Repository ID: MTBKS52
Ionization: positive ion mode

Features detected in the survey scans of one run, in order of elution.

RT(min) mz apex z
14.80 512.511 4.2e1 -
14.80 608.598 4.0e1 -
14.80 495.477 2.9e1 -
14.81 510.500 8.1e1 -
14.81 492.461 4.1e1 -
14.81 282.911 2.3e1 -
14.81 472.485 1.2e1 -
14.81 186.978 8.6e1 -
14.81 508.474 6.8e1 -
14.81 590.549 5.0e1 -
14.81 488.436 1.4e1 -
14.82 560.498 3.7e1 -
14.82 600.536 3.6e1 -
14.82 509.485 3.3e1 -
14.82 652.661 2.3e1 -
14.82 113.968 1.4e1 -
14.83 579.545 2.0e1 -
14.83 659.277 8.4e0 -
14.84 522.495 7.3e1 -
14.84 464.430 2.5e1 -
14.85 504.448 4.4e1 -
14.85 568.530 3.3e1 -
14.85 521.486 2.5e1 -
14.85 726.661 1.2e1 -
14.86 564.538 7.2e1 -
14.86 101.068 5.4e1 -
14.87 143.962 8.8e1 -
14.87 508.480 7.2e1 -
14.87 506.480 5.8e1 -
14.87 576.524 4.2e1 -
14.88 141.976 7.6e1 -
14.89 552.547 7.1e1 -
14.89 689.681 1.7e1 -
14.89 615.525 1.4e1 -
14.90 589.549 3.1e1 -
14.90 691.673 1.3e1 -
14.91 466.434 4.1e1 -
14.91 628.537 1.8e1 -
14.92 101.513 2.0e1 -
14.92 600.515 2.9e1 -
14.93 592.579 7.6e1 -
14.93 546.501 6.2e1 -
14.93 678.658 2.8e1 -
14.93 113.517 2.0e1 -
14.94 608.614 6.8e1 -
14.95 534.506 8.4e1 -
14.95 555.576 2.8e1 -
14.95 687.658 1.6e1 -
14.96 566.561 6.9e1 -
14.97 549.505 4.1e1 -
14.97 644.609 3.7e1 -
14.97 102.092 1.4e1 -
14.98 101.073 7.7e1 -
14.98 532.477 5.6e1 -
14.98 630.590 5.3e1 -
14.98 100.012 4.7e1 -
14.98 612.633 2.2e1 -
14.99 546.493 5.9e1 -
14.99 158.968 2.8e1 -
15.00 518.460 5.5e1 -
15.01 582.572 5.5e1 -
15.01 577.548 4.8e1 -
15.01 523.488 3.9e1 -
15.01 561.550 2.5e1 -
15.01 513.501 1.8e1 -
15.02 154.977 2.8e1 -
15.03 588.542 5.3e1 -
15.03 492.438 4.1e1 -
15.03 470.470 3.9e1 -
15.03 553.519 3.8e1 -
15.03 496.485 8.7e1 -
15.03 103.954 1.2e1 -
15.04 562.529 8.5e1 -
15.04 183.987 2.7e1 -
15.04 675.648 2.4e1 -
15.05 565.528 4.1e1 -
15.06 537.516 4.5e1 -
15.07 614.562 4.1e1 -
15.08 574.527 7.6e1 -
15.08 626.587 4.2e1 -
15.09 560.518 8.3e1 -
15.09 142.991 4.1e1 -
15.09 647.614 3.4e1 -
15.09 113.966 2.8e1 -
15.09 678.711 2.7e1 -
15.09 101.506 2.7e1 -
15.09 154.972 3.6e1 -
15.09 102.094 2.4e1 -
15.09 730.718 2.0e1 -
15.11 525.524 5.0e1 -
15.11 458.445 2.1e1 -
15.12 496.485 9.1e1 -
15.12 101.072 8.9e1 -
15.12 546.503 8.1e1 -
15.12 478.445 3.7e1 -
15.12 156.985 1.6e1 -
15.13 734.721 1.3e1 -
15.14 144.983 7.2e1 -
15.14 145.958 6.9e1 -
15.14 630.611 5.8e1 -
15.14 632.590 5.4e1 1
15.14 466.426 4.4e1 -
15.14 245.885 2.7e1 -
15.14 651.627 2.7e1 -
15.14 523.501 5.8e1 -
15.14 115.964 2.4e1 -
15.14 113.521 2.0e1 -
15.15 606.595 8.8e1 -
15.15 537.520 5.2e1 -
15.15 158.953 1.7e1 -
15.16 470.471 5.2e1 -
15.16 101.012 3.3e1 -
15.16 626.649 2.6e1 -
15.18 504.442 4.0e1 -
15.18 113.969 3.3e1 -
15.19 456.451 2.5e1 -
15.20 486.515 2.4e1 -
15.20 647.439 1.3e1 -
15.20 590.571 8.8e1 -
15.20 111.278 2.9e1 -
15.20 499.497 2.8e1 -
15.20 188.972 2.1e1 -
15.20 667.646 2.0e1 -
15.21 721.648 1.2e1 -
15.22 551.530 7.1e1 -
15.22 454.427 3.8e1 -
15.23 546.498 8.1e1 -
15.25 115.961 1.9e1 -
15.25 662.650 7.6e1 -
15.25 101.008 3.6e1 -
15.25 686.652 3.2e1 -
15.27 634.615 8.5e1 -
15.27 660.637 6.2e1 -
15.27 302.891 2.0e1 -
15.28 114.015 3.7e1 -
15.29 506.474 7.8e1 -
15.29 618.591 7.8e1 -
15.29 100.014 5.9e1 -
15.29 110.518 1.5e1 -
15.30 628.564 4.5e1 -
15.31 646.592 6.2e1 -
15.31 521.471 4.1e1 -
15.31 619.588 4.6e1 -
15.31 504.445 4.2e1 -
15.31 663.660 4.2e1 -
15.31 101.014 3.5e1 -
15.32 674.652 5.5e1 -
15.33 666.651 3.8e1 -
15.33 650.722 3.2e1 -
15.34 658.636 6.7e1 -
15.34 558.496 6.5e1 -
15.34 507.481 3.5e1 -
15.34 187.963 1.2e1 -
15.35 165.991 2.9e1 -
15.35 306.884 1.5e1 -
15.36 660.643 7.0e1 -
15.37 533.469 2.8e1 -
15.37 113.518 1.5e1 -
15.38 600.562 7.2e1 -
15.39 630.603 8.4e1 -
15.39 659.616 3.3e1 -
15.39 183.964 2.5e1 -
15.40 527.531 5.0e1 -
15.40 675.667 4.1e1 -
15.41 638.669 7.0e1 -
15.41 575.537 6.7e1 -
15.42 482.469 7.1e1 -
15.42 593.572 6.7e1 -
15.42 605.575 6.3e1 -
15.42 487.357 1.8e1 -
15.42 616.585 8.4e1 -
15.43 551.541 8.9e1 -
15.44 646.627 8.6e1 -
15.44 662.643 7.9e1 -
15.44 518.471 5.8e1 -
15.47 103.957 2.3e1 -
15.47 145.959 6.6e1 -
15.47 142.998 3.3e1 -
15.47 719.639 2.1e1 -
15.50 544.481 5.5e1 -
15.51 112.518 8.7e1 -
15.51 670.600 3.6e1 -
15.52 644.610 9.0e1 -
15.52 696.645 4.2e1 -
15.52 115.967 2.1e1 -
15.52 595.580 6.1e1 -
15.54 482.475 6.8e1 -
15.56 672.638 6.5e1 -
15.56 547.484 4.8e1 -
15.56 701.618 1.8e1 -
15.57 139.984 8.6e1 -
15.57 605.585 7.8e1 -
15.57 716.705 3.5e1 -
15.57 464.414 1.9e1 -
15.58 561.489 4.7e1 -
15.58 570.534 7.4e1 -
15.58 728.684 3.6e1 -
15.59 628.586 6.9e1 1
15.59 600.527 6.0e1 -
15.59 480.452 4.2e1 -
